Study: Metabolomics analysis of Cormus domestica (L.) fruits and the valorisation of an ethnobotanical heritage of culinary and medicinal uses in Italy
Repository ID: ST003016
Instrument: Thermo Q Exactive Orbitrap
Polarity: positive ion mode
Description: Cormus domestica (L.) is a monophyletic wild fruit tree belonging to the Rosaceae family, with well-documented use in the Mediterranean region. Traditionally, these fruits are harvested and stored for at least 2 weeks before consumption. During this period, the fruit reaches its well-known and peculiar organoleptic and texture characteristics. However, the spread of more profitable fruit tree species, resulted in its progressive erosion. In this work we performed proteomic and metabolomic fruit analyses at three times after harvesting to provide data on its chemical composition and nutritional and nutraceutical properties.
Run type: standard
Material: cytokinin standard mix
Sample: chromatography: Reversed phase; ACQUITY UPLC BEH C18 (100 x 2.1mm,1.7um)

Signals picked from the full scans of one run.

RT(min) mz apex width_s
7.85 301.104 3.6e5 3
7.85 281.267 3.1e5 181
7.85 278.246 2.7e5 36
7.86 172.206 7.3e5 3
7.86 172.169 6.5e5 3
7.86 268.154 4.0e5 3
7.86 329.078 3.4e5 4
7.86 256.046 1.9e6 3
7.86 307.096 3.5e5 4
7.86 179.107 3.0e5 10
7.86 229.068 2.8e5 12
7.87 221.190 2.7e5 3
7.87 279.193 3.3e5 3
7.88 183.138 5.3e5 6
7.89 141.958 1.4e6 10
7.89 231.159 4.1e5 5
7.89 140.996 2.6e5 163
7.90 289.177 5.1e5 4
7.91 244.191 2.0e6 3
7.91 266.172 2.0e6 3
7.91 226.180 1.4e6 3
7.93 187.180 1.0e6 3
7.93 298.126 4.2e5 3
7.93 209.162 3.6e5 2
7.93 130.965 4.7e5 4
7.95 249.185 1.2e6 4
7.95 271.167 1.0e6 3
7.95 162.950 6.0e5 322
7.95 299.212 3.3e5 3
7.96 190.979 4.6e5 143
7.96 149.018 2.9e5 9
7.96 240.051 1.8e6 3
7.97 183.988 5.6e5 3
7.97 269.172 4.5e5 3
7.97 266.151 1.1e6 4
7.97 229.180 5.3e5 6
7.98 165.127 1.8e6 3
7.98 141.958 1.4e6 2
7.98 187.109 6.0e5 3
7.98 298.178 5.4e5 4
